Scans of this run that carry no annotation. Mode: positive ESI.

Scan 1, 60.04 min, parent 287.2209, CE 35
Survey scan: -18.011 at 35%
mz_array = [125.1682, 174.7874, 176.9447, 181.1178, 193.2499, 215.0067, 223.2414, 224.9584, 226.7614, 255.1879, 269.0499, 270.0073, 272.1409]
intensity_array = [0.122, 0.042, 0.144, 0.059, 0.080, 0.133, 0.128, 0.067, 0.169, 0.357, 1.000, 0.147, 0.074]

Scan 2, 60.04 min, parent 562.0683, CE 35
mz_array = [367.0054, 415.1960, 432.9524, 484.8265, 487.2799, 497.4883, 500.6860, 503.7170, 513.0328, 520.5789, 521.3038, 525.5240, 532.4291, 543.3078, 544.0815, 544.7324, 548.3685, 552.9431]
intensity_array = [0.163, 0.422, 0.235, 0.204, 0.426, 0.181, 0.744, 0.211, 0.333, 0.375, 0.292, 0.147, 0.503, 0.277, 1.000, 0.218, 0.339, 0.594]

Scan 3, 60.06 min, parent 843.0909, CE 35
mz_array = [224.0787, 433.1642, 476.5192, 806.9091]
intensity_array = [0.250, 0.069, 0.051, 1.000]

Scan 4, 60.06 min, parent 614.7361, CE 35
mz_array = [567.8583, 573.3515, 578.3360, 596.2767, 597.5925]
intensity_array = [0.269, 0.196, 0.633, 1.000, 0.459]

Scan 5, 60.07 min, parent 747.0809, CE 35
mz_array = [729.0373]
intensity_array = [1.000]

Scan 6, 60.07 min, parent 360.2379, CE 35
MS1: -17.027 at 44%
mz_array = [119.0789, 171.1257, 199.0851, 211.0864, 213.0520, 230.9805, 237.2826, 241.0128, 249.2791, 250.9445, 289.2156, 311.0493, 313.3714, 318.9778, 324.1110, 324.9921, 342.2565, 343.1843]
intensity_array = [0.094, 0.083, 0.087, 0.157, 0.103, 0.164, 0.129, 0.065, 0.131, 0.066, 0.521, 0.500, 0.086, 0.131, 0.194, 0.667, 1.000, 0.737]

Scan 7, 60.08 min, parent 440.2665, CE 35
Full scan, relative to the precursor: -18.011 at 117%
mz_array = [133.0601, 166.0705, 225.2823, 235.2521, 281.1631, 352.8911, 366.1942, 376.1979, 377.2480, 383.3254, 395.0818, 397.4262, 398.6664, 402.0197, 404.0423, 404.9845, 409.2398, 423.2968]
intensity_array = [0.392, 0.255, 0.439, 1.000, 0.267, 0.454, 0.395, 0.332, 0.533, 0.682, 0.771, 0.258, 0.298, 0.518, 0.801, 0.889, 0.819, 0.666]

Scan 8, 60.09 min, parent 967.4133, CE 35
mz_array = [580.8432, 832.6531, 840.2471, 844.7850, 948.7379]
intensity_array = [0.413, 0.799, 0.709, 0.203, 1.000]

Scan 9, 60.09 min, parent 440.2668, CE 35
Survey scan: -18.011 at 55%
mz_array = [141.1115, 183.1745, 185.1569, 236.9776, 275.1348, 299.2547, 325.2689, 336.1328, 370.1979, 384.3447, 387.0242, 394.1726, 398.3556, 399.1042, 405.3415, 421.4920, 422.1241, 422.8069]
intensity_array = [0.181, 0.114, 0.086, 0.309, 0.098, 0.094, 0.119, 0.095, 0.160, 0.161, 0.115, 0.145, 0.094, 0.284, 0.120, 1.000, 0.215, 0.208]

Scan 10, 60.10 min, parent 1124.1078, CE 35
mz_array = [333.8204, 871.4569, 880.2957, 1037.1300]
intensity_array = [0.147, 1.000, 0.897, 0.154]

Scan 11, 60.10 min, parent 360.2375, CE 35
mz_array = [139.1116, 150.9652, 189.0550, 204.9411, 213.0753, 217.1441, 253.1672, 261.1398, 271.0834, 289.1928, 300.0826, 307.0971, 310.8803, 325.2228, 328.9544, 342.0674, 343.0218, 351.2852]
intensity_array = [0.086, 0.117, 0.142, 0.100, 0.090, 0.202, 0.096, 0.097, 0.208, 0.250, 0.101, 0.124, 0.128, 0.214, 0.145, 1.000, 0.224, 0.184]

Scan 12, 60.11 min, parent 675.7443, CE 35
mz_array = [349.2893, 388.3891, 418.8123, 444.0225, 526.2274, 549.3354, 591.0030, 613.5626, 622.2523, 632.0910, 635.0526, 645.4816, 652.7933, 657.2869, 658.0233]
intensity_array = [0.172, 0.165, 0.174, 0.159, 0.103, 0.243, 0.124, 1.000, 0.887, 0.229, 0.752, 0.126, 0.635, 0.884, 0.256]

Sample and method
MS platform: LTQ-FT (Thermo Fisher Scientific)
Sample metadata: blank or medium control
Study: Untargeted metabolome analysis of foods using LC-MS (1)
